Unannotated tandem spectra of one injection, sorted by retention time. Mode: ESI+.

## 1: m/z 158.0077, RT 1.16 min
133.9771(100%)
115.9663(94%)
122.9970(54%)
116.9780(52%)
142.9835(49%)
97.9663(47%)
107.9667(42%)
124.9725(38%)
135.9982(38%)
138.9502(38%)
106.9927(37%)
134.0531(36%)
134.9372(35%)
144.0778(35%)
140.1069(32%)
146.9692(31%)
117.9530(28%)
100.9356(25%)
152.9525(25%)
106.9577(24%)
88.9524(23%)

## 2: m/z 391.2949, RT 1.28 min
149.0213(100%)
292.8804(49%)
226.9602(48%)
150.0375(43%)
353.1579(41%)
348.8845(38%)
302.9941(34%)
276.9078(33%)
291.8560(32%)
332.8784(29%)
338.9190(27%)
374.8882(26%)
389.2431(26%)
294.9003(25%)
277.1828(24%)
342.2727(24%)
226.0466(23%)
270.8669(21%)
356.8592(16%)
349.8927(15%)

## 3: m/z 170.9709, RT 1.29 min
116.9290(100%)
104.9438(42%)
132.0008(35%)
134.9394(34%)
125.9703(33%)
121.0183(30%)
132.8964(30%)
88.9505(27%)
149.0272(24%)
161.8258(5%)

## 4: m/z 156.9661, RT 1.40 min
116.9750(100%)
106.9904(93%)
142.9819(70%)
124.9746(70%)
120.9683(43%)
138.9465(38%)
117.9619(34%)
106.9610(34%)
107.9648(33%)
133.9796(31%)
97.9548(30%)
113.9882(28%)
123.9660(28%)
155.0747(28%)
111.1018(26%)
116.9460(26%)
115.9693(26%)
110.0616(24%)
136.9402(23%)
116.9266(21%)
143.9808(21%)
111.9594(18%)
135.0670(16%)

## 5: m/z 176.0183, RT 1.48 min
138.9521(100%)
156.9609(82%)
106.9943(67%)
116.9743(59%)
156.8839(48%)
174.1126(47%)
157.9677(42%)
140.9591(36%)
129.0539(35%)
106.9659(33%)
153.0854(32%)
112.9913(31%)
141.9789(31%)
132.9975(30%)
111.0071(29%)
130.1097(29%)
122.9418(28%)
152.9648(27%)
158.9598(27%)
93.9039(25%)
118.8800(19%)
91.0654(17%)
157.0584(14%)
150.0105(10%)
111.0218(7%)

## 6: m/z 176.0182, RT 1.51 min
138.9489(100%)
156.9635(90%)
174.1085(72%)
135.9286(49%)
116.9765(48%)
157.9723(46%)
159.9628(44%)
106.9933(41%)
110.9716(41%)
116.0714(41%)
139.9563(40%)
133.9311(39%)
142.9531(37%)
154.9858(37%)
117.9488(36%)
140.9567(35%)
158.9689(34%)
131.9987(33%)
134.9419(32%)
117.0663(32%)
100.9517(31%)
131.0013(31%)
152.9502(31%)
125.9906(30%)
160.9688(30%)
132.0742(25%)
150.0155(25%)
83.9837(23%)

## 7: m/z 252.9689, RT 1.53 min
198.9277(100%)
216.9393(35%)
236.9538(35%)
234.9479(32%)
152.9231(26%)
211.9545(26%)
201.9199(25%)
164.9245(22%)
184.9712(22%)
101.9480(22%)
236.8680(20%)
101.9299(19%)
193.9121(19%)
118.9300(18%)
165.8998(18%)
173.9264(18%)
138.9690(17%)
151.0191(16%)
182.9735(16%)
200.9214(16%)
218.9327(16%)
199.9253(16%)
208.9258(14%)
134.9188(13%)
140.9776(13%)
169.8998(9%)
196.9058(9%)
221.9418(9%)

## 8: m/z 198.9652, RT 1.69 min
138.9516(100%)
174.9698(82%)
140.9588(81%)
156.9642(67%)
120.9507(55%)
122.9494(51%)
168.9206(40%)
89.0783(37%)
158.9704(35%)
123.9769(33%)
134.9443(33%)
141.9530(33%)
170.9548(32%)
175.9720(32%)
116.9307(32%)
148.9400(32%)
136.9726(31%)
116.0521(29%)
114.0178(28%)
121.0623(28%)
176.9778(27%)
100.9337(26%)
115.9685(26%)
139.9469(25%)
143.0721(25%)
192.9876(23%)
178.9734(22%)
70.9296(21%)

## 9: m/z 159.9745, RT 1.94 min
144.0810(100%)
145.0854(41%)
117.0698(40%)
143.1128(40%)
103.9717(32%)
116.9734(31%)
115.0552(30%)
118.0657(29%)
143.0751(29%)
158.1157(28%)
106.9941(25%)
144.0500(16%)
117.0902(9%)
115.0702(8%)

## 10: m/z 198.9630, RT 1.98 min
156.9639(100%)
138.9489(86%)
140.9552(43%)
158.9590(37%)
122.9469(33%)
192.9789(32%)
174.9772(31%)
117.9270(29%)
134.9440(27%)
138.9852(27%)
120.9504(26%)
173.8920(26%)
176.9816(25%)
96.9445(24%)
115.0997(24%)
160.9003(22%)
168.9203(22%)
170.9596(22%)
180.0237(22%)
169.0729(20%)
110.9714(20%)
141.0838(14%)
158.9221(7%)

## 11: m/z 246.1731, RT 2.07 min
135.0509(100%)
227.9024(45%)
97.9722(41%)
150.0811(38%)
227.0918(35%)
153.0607(29%)
176.9314(28%)
193.9507(28%)
230.8897(27%)
212.9086(24%)
191.9353(21%)
156.8339(20%)
199.9306(17%)

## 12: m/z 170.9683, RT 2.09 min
116.9328(100%)
152.9551(64%)
106.9660(34%)
134.9365(32%)
154.9405(30%)
136.9345(27%)
118.9191(26%)

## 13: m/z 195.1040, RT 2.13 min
138.9473(100%)
156.9608(88%)
174.9860(57%)
148.9668(46%)
122.9487(42%)
138.9786(42%)
167.9572(36%)
163.0387(35%)
174.9676(34%)
166.9502(33%)
117.0579(31%)
169.9649(26%)
128.9547(20%)
146.9767(14%)
157.0413(11%)

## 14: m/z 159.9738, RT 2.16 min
116.9733(100%)
98.9578(79%)
97.9960(59%)
107.9614(44%)
126.9644(40%)
101.9522(39%)
117.0599(37%)
158.1154(35%)
137.9409(33%)
119.9589(32%)
132.0787(32%)
130.9352(31%)

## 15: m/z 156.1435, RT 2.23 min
134.9407(100%)
116.9284(52%)
115.9662(49%)
106.9686(48%)
76.9264(46%)
120.9396(46%)
97.9545(45%)
125.9704(38%)
133.9863(37%)
140.9492(36%)
95.0608(34%)
142.9742(31%)
152.9500(31%)
117.9292(30%)
88.9505(18%)
117.9659(15%)

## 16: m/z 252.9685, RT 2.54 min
234.9499(100%)
198.9306(69%)
110.1032(36%)
168.9800(35%)
173.9238(35%)
235.9377(32%)
132.9563(29%)
139.1075(29%)
252.9696(28%)
208.9229(27%)
206.9454(26%)
144.9039(25%)
199.9225(25%)
218.9365(25%)
158.9249(24%)
166.9063(20%)
200.9397(19%)
216.9402(18%)
128.9817(17%)
148.9156(13%)
235.0489(13%)
198.9724(9%)

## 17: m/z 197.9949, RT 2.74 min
138.9535(100%)
156.9614(91%)
174.9745(77%)
120.9528(65%)
158.9650(46%)
134.9535(38%)
116.9738(32%)
130.9398(32%)
175.9693(32%)
156.9862(31%)
100.9377(30%)
122.9684(28%)
174.9963(28%)
176.9846(26%)
157.9628(25%)
122.9440(24%)
140.9588(24%)
128.9591(15%)
176.9263(12%)
121.1236(9%)

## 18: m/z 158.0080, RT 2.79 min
115.9678(100%)
133.9780(53%)
134.9386(52%)
97.9592(46%)
142.9870(36%)
106.9659(32%)
106.9916(29%)
88.9825(28%)
142.0882(26%)
88.9487(25%)
116.9759(25%)
110.0990(25%)
107.9584(24%)
117.9660(24%)
124.9726(24%)
144.9830(21%)
118.9256(20%)
116.9285(18%)
152.9501(18%)
99.0133(5%)

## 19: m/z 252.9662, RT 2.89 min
198.9213(100%)
216.9416(57%)
138.9624(51%)
234.9484(49%)
217.9268(47%)
236.9421(40%)
228.7875(36%)
191.9429(35%)
199.9290(32%)
160.9591(29%)
194.9061(24%)
150.9706(21%)
135.1134(20%)
217.0504(20%)
121.0998(20%)
217.0257(19%)
147.1507(18%)
176.9003(17%)
217.9046(17%)
236.8901(16%)
147.0058(15%)
180.9202(15%)
200.9176(13%)
214.9181(11%)
157.0440(5%)

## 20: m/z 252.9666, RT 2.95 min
198.9282(100%)
199.9316(34%)
234.9466(32%)
216.9355(28%)
207.9172(28%)
105.0296(26%)
184.9009(26%)
200.9256(26%)
216.9854(26%)
186.9227(23%)
237.9568(23%)
173.0299(22%)
178.9095(22%)
201.9284(22%)
214.9059(22%)
80.9957(20%)
197.0651(19%)
208.9229(19%)
235.9530(19%)
144.9806(18%)
165.9255(18%)
154.9307(16%)
162.1528(15%)
120.9550(14%)
217.9276(14%)
105.0867(9%)
145.0765(8%)
136.9679(5%)

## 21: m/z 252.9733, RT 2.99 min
234.9498(100%)
198.9328(98%)
200.9181(68%)
216.9408(52%)
214.9553(50%)
179.9438(46%)
155.9181(45%)
148.9083(43%)
178.9999(39%)
183.9115(38%)
157.9752(37%)
138.9619(35%)
191.9370(34%)
235.9529(33%)
187.9089(31%)
215.0925(31%)
134.9788(28%)
149.9277(28%)
154.9826(28%)
134.1039(26%)
200.9480(26%)
208.9257(26%)
120.9768(24%)
168.9644(24%)
149.1002(17%)

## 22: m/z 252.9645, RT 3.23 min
234.9516(100%)
170.0711(40%)
171.9790(40%)
216.9400(37%)
123.0766(36%)
64.0863(33%)
146.9886(33%)
164.9220(33%)
185.9035(32%)
236.9538(32%)
179.1065(32%)
179.9306(32%)
194.9085(32%)
198.9331(32%)
229.9082(32%)
232.9360(32%)
191.9438(31%)
134.9512(30%)
209.9282(29%)
211.0746(29%)
220.8816(28%)
235.9599(27%)
204.9204(26%)
135.9263(26%)
213.9121(26%)
230.9264(26%)
158.9876(25%)
191.9218(25%)

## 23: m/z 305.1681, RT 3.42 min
203.9161(100%)
226.9574(96%)
227.0834(95%)
260.8976(91%)
246.0565(87%)
209.1188(82%)
136.9191(80%)
242.8978(77%)
138.0627(75%)
243.9070(75%)
277.8130(75%)
186.0666(73%)
194.1869(73%)
221.8738(73%)
192.1040(71%)
270.2287(71%)
231.0960(68%)
106.0931(64%)
239.8921(64%)
113.0656(62%)
212.0446(62%)
230.9266(61%)
263.9089(61%)
277.0770(61%)
204.8921(57%)
303.1364(57%)
241.9124(54%)
251.8916(54%)

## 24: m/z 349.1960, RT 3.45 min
318.1246(100%)
154.9432(92%)
292.0943(85%)
325.8639(85%)
185.8929(78%)
141.1007(73%)
218.0453(73%)
127.1237(63%)
223.9837(59%)
275.8525(59%)
344.8590(59%)
265.8590(56%)
197.0401(51%)
287.0411(39%)

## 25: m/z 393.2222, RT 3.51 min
206.8800(100%)
309.2173(98%)
149.0229(96%)
292.8877(93%)
304.8371(79%)
327.9766(73%)
341.8904(71%)
331.1128(64%)
182.0730(62%)
140.1449(61%)
293.0478(61%)
391.2175(61%)
237.0492(59%)
346.1352(59%)
355.0386(59%)
285.1276(57%)
166.0437(55%)
331.3677(54%)
352.0970(54%)
360.1724(54%)
239.1160(50%)
336.8744(50%)
354.8849(50%)
213.0923(46%)
351.1378(41%)
391.2451(39%)
141.0606(37%)
120.0747(25%)

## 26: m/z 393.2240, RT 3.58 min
265.8691(100%)
234.0862(94%)
281.8654(94%)
197.9691(87%)
245.0682(87%)
254.9749(87%)
354.8684(85%)
391.1981(85%)
205.1288(83%)
292.8572(80%)
149.0205(78%)
195.1535(76%)
210.0815(76%)
306.8735(76%)
240.0898(74%)
129.1041(72%)
224.0556(69%)
238.0810(69%)
176.1149(67%)
306.0512(67%)
346.1470(67%)
351.1791(67%)
136.0752(65%)
169.0348(65%)
315.8359(65%)
329.8864(65%)
251.0870(63%)
272.9187(63%)

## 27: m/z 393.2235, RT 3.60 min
238.0694(100%)
192.0646(98%)
346.1307(54%)
239.0747(49%)
276.8522(42%)
280.0838(41%)
223.9037(39%)
269.9020(38%)
325.1606(38%)
341.2506(36%)
347.1337(36%)
377.9010(34%)
218.8899(33%)
348.8630(33%)
112.1259(33%)
160.0413(33%)
286.8730(33%)
374.1110(32%)
149.0225(31%)
126.8906(30%)
377.8506(30%)
250.9357(29%)
268.0838(29%)
342.8740(28%)
354.8851(28%)
277.0973(26%)
315.8466(26%)
319.8527(26%)

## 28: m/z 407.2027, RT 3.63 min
270.0688(100%)
112.0922(93%)
288.8992(85%)
234.0893(72%)
309.2350(70%)
310.8471(65%)
192.0574(63%)
247.0757(63%)
359.2553(62%)
349.1753(60%)
275.1195(55%)
321.2068(52%)
339.2020(52%)
300.8092(50%)
341.2322(47%)
200.0412(43%)
405.2619(43%)
211.0577(42%)
363.1477(40%)
193.0046(37%)
405.2058(28%)
297.2092(27%)
225.1115(15%)

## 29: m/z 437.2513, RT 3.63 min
435.2342(100%)
297.9337(95%)
279.1386(85%)
172.0029(80%)
97.0645(79%)
197.0097(79%)
216.9390(77%)
154.0849(75%)
357.8534(75%)
308.0462(72%)
378.8650(66%)
355.1551(64%)
435.1760(57%)
317.0822(56%)
435.2632(56%)
389.3265(54%)
279.9406(51%)
309.2035(51%)
352.8595(49%)
381.2047(49%)
340.8205(46%)
366.0208(46%)
374.2958(46%)
379.8651(46%)
371.1756(41%)
338.9015(38%)
237.1045(30%)
216.0838(23%)

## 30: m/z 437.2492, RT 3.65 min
314.8615(100%)
409.9791(100%)
378.0206(92%)
420.2589(92%)
232.0957(88%)
325.6594(88%)
130.0805(87%)
112.0879(85%)
358.8892(85%)
317.0359(83%)
197.0514(81%)
332.8789(81%)
348.8553(81%)
376.6751(79%)
341.0665(77%)
185.9392(73%)
189.9968(73%)
149.0446(71%)
339.3337(71%)
387.2005(71%)
394.1914(71%)
277.0871(67%)
262.1080(63%)
295.2085(63%)
312.1712(63%)
435.2297(62%)
417.7858(60%)
231.9259(54%)

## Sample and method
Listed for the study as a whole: Acropora, Porites
MS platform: maXis
Setting: Vostok island
Method: maXis qTOF positive mode
Material: coral or algae tissue disc
Transect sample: D
Extract: 70% methanol
Study: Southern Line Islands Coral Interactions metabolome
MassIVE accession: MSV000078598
